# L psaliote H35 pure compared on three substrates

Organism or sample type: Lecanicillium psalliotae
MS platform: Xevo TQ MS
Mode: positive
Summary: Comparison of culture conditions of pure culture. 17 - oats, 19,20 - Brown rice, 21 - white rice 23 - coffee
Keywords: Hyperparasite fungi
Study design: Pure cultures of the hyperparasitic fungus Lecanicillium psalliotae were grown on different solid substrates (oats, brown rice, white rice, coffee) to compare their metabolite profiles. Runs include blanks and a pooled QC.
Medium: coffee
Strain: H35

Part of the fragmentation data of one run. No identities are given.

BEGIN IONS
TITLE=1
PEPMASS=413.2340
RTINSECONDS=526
105.038 57
246.866 58
272.811 61
283.235 55
301.144 82
302.810 70
312.809 67
312.868 53
313.795 64
318.795 100
326.794 81
326.965 71
329.930 79
333.181 64
334.845 81
335.173 87
372.956 87
390.731 75
END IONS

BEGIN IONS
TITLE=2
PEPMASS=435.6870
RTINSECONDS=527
173.048 13
201.867 15
274.805 15
285.167 35
310.160 18
311.166 100
312.160 29
312.178 36
332.011 15
353.186 15
353.755 14
354.177 24
377.005 14
379.011 16
393.290 16
397.288 92
397.309 17
430.688 18
END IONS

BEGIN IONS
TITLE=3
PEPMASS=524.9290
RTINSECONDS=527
174.024 23
317.786 26
318.787 68
336.168 22
337.175 35
349.736 32
382.226 25
384.957 25
396.912 21
409.941 33
423.701 47
443.073 26
443.094 32
444.092 43
445.722 21
455.734 22
482.115 25
483.117 100
END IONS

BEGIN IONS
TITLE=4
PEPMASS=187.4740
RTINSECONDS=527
98.964 30
100.963 25
101.961 48
104.953 100
105.978 49
107.972 22
108.952 30
109.946 26
113.963 41
121.078 45
129.074 23
131.933 32
139.982 27
145.984 48
148.970 47
149.966 46
162.087 33
167.975 36
END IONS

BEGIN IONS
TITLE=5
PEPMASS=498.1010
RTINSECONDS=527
160.075 45
161.088 36
246.857 43
275.271 37
284.339 37
300.909 46
306.131 39
324.804 32
329.145 34
336.167 36
340.849 37
343.006 53
365.719 32
376.793 58
386.062 44
400.776 33
434.083 90
452.094 100
END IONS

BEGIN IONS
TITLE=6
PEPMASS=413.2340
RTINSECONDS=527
141.960 68
201.865 59
237.803 54
272.808 50
282.790 82
285.170 55
285.811 50
295.786 61
301.146 100
308.339 59
314.804 84
316.799 54
318.779 57
327.810 60
330.785 99
334.837 94
335.014 62
335.175 90
END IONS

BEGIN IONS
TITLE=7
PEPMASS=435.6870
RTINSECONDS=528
141.973 11
201.864 14
285.169 37
311.167 100
312.170 26
312.191 11
313.170 13
318.794 37
330.790 21
332.020 13
334.012 16
353.182 12
356.187 11
378.002 14
393.300 18
396.290 10
397.292 99
398.296 26
END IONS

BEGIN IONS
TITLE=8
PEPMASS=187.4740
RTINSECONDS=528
79.957 19
80.944 48
91.049 20
93.059 29
104.952 100
107.962 63
111.946 22
121.972 23
125.966 30
131.927 34
139.941 27
141.993 23
143.081 55
146.099 25
146.983 56
148.976 21
149.967 87
172.084 43
END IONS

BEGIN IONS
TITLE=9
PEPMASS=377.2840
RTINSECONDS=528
155.088 6
159.117 8
246.805 8
251.020 56
251.182 19
252.025 8
252.180 11
252.826 6
274.801 19
293.222 7
295.002 9
295.016 21
318.791 26
333.151 23
335.167 100
336.168 45
337.182 46
338.185 8
END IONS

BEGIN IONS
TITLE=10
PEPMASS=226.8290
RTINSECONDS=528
94.967 16
97.969 43
99.967 44
132.974 62
141.953 18
142.903 22
148.005 20
174.002 24
176.016 33
180.957 20
184.996 24
186.023 18
187.974 19
188.022 65
189.025 45
197.030 40
201.042 100
211.986 16
END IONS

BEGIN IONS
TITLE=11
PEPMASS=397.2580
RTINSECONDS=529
230.045 36
248.793 25
260.803 33
270.792 25
272.808 65
274.791 54
274.806 83
290.804 24
316.800 28
317.780 24
317.795 39
318.352 46
318.787 100
318.803 50
322.841 31
332.810 24
337.172 34
356.119 28
END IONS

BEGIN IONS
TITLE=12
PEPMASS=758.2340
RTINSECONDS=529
221.080 15
281.053 100
282.046 22
282.061 15
283.048 14
326.965 20
331.145 11
341.005 13
341.019 36
355.072 20
415.040 14
429.087 16
431.087 11
503.106 9
564.090 12
570.044 9
570.108 8
642.023 13
END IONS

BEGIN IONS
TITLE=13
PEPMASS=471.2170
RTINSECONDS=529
240.155 31
260.075 30
279.101 41
304.920 30
311.980 38
313.267 34
315.755 30
318.794 64
320.790 100
326.794 68
327.799 28
337.993 32
343.277 30
353.740 28
383.027 33
390.716 36
394.755 33
438.071 42
END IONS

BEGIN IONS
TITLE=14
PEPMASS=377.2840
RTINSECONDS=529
251.021 38
251.173 13
252.819 7
265.194 7
274.799 35
293.221 7
295.012 47
296.016 10
297.153 8
318.790 19
333.155 10
334.148 8
335.164 100
336.171 40
337.174 14
337.192 15
338.176 8
361.288 8
END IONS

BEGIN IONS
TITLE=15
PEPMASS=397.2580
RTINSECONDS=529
200.982 26
268.012 21
269.840 20
272.797 30
274.805 87
279.816 22
288.804 24
289.792 22
291.803 22
308.816 20
312.946 26
316.798 43
317.108 22
317.790 33
318.791 100
326.974 21
342.029 20
357.206 33
END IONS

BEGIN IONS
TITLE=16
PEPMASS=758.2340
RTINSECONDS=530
149.046 7
221.085 12
228.880 13
281.050 100
282.051 34
283.046 11
326.972 9
341.015 43
342.021 23
355.070 53
415.036 23
429.083 15
503.108 8
566.647 9
597.067 8
598.070 8
598.597 11
665.443 8
END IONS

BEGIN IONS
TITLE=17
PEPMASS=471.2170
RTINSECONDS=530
160.076 34
184.991 33
200.986 33
202.870 100
288.819 31
313.247 26
318.802 30
327.798 33
330.925 41
342.219 53
342.727 26
346.815 72
362.767 42
363.790 34
364.003 30
371.798 46
375.279 25
431.146 32
END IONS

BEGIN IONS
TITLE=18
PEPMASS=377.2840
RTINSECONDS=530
246.809 10
251.022 41
251.181 22
252.828 9
265.201 11
272.808 5
274.803 14
295.015 24
295.135 6
318.782 6
318.798 18
333.146 15
334.161 7
335.167 100
336.169 28
337.181 42
338.191 6
361.288 8
END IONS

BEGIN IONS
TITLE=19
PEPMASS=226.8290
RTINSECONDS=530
72.939 50
97.967 88
99.972 60
113.968 51
132.965 44
132.985 46
140.997 60
141.962 61
143.978 48
145.927 91
145.986 46
150.979 37
157.014 41
167.009 44
176.019 65
188.019 100
201.045 35
209.139 35
END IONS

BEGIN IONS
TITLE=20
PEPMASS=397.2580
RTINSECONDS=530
135.119 39
154.982 34
159.975 38
242.806 49
256.851 33
272.787 35
274.802 100
280.840 41
286.870 41
289.786 45
315.169 51
315.792 36
316.797 53
318.792 81
337.188 38
355.151 39
358.944 46
359.084 48
END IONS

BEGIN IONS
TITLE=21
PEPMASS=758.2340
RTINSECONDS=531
69.020 16
221.086 58
281.036 30
281.052 100
282.050 56
283.049 14
328.969 14
341.016 97
342.016 26
355.069 30
357.069 15
415.038 31
429.081 40
475.021 12
503.107 27
519.696 13
629.597 18
657.140 18
END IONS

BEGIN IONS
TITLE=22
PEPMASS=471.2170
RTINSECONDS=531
156.991 100
160.085 92
235.963 59
251.023 67
318.785 92
326.797 53
326.965 43
327.324 61
331.276 46
349.915 49
363.995 45
365.072 41
370.785 47
387.830 44
426.920 49
430.105 46
433.293 51
434.088 41
END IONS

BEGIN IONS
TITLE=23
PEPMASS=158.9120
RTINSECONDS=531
61.944 20
76.929 31
79.951 16
97.969 100
99.968 21
102.012 26
113.964 15
117.075 11
119.091 46
132.082 45
142.912 27
142.959 22
143.088 19
145.083 24
147.068 17
147.079 34
END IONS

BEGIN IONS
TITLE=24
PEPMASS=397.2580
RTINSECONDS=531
170.002 29
243.217 35
259.283 31
272.778 37
274.814 34
283.317 30
289.795 44
305.269 31
309.156 50
310.147 31
312.935 43
314.801 100
315.738 33
318.794 92
339.169 34
355.955 30
356.994 34
357.149 28
END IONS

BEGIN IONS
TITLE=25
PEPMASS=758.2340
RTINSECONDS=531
207.026 21
207.040 19
221.083 36
281.052 100
282.057 27
341.016 74
355.065 21
356.070 25
398.007 18
415.039 21
416.038 27
417.029 17
429.092 14
432.085 30
503.100 20
504.108 13
678.294 14
694.811 14
END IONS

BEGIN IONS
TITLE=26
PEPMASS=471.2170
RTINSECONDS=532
172.864 44
246.859 73
246.987 43
269.010 42
274.792 42
305.076 42
318.794 73
328.799 52
333.802 74
354.755 42
362.747 50
364.335 100
389.859 76
405.743 43
418.029 97
430.096 59
432.078 53
442.108 79
END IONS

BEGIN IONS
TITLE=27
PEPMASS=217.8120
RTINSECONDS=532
72.968 31
108.944 34
134.065 26
135.970 29
141.011 40
147.115 28
147.962 28
157.974 42
159.938 27
170.821 26
179.084 26
181.970 32
201.043 100
209.015 44
END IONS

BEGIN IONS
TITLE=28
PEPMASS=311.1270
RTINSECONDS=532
141.952 31
156.890 18
170.097 20
178.033 17
187.875 19
211.873 24
213.862 100
213.872 43
226.869 23
226.999 41
227.085 23
227.885 18
230.864 33
230.888 47
231.867 19
269.888 29
271.071 27
273.014 19
END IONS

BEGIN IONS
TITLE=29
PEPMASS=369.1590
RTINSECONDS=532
218.865 48
242.827 55
245.286 16
247.042 15
266.999 25
267.805 19
267.865 18
270.813 17
270.825 48
286.969 38
290.866 15
302.934 21
323.149 15
327.091 18
327.959 15
328.152 23
331.165 23
355.070 100
END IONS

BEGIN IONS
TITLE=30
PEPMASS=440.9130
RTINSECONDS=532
171.003 27
246.807 33
291.764 25
312.172 100
312.751 46
316.786 60
319.795 38
332.950 26
358.753 25
359.952 27
361.784 40
392.271 34
398.297 41
399.302 30
400.050 24
401.996 28
402.204 82
420.209 27
END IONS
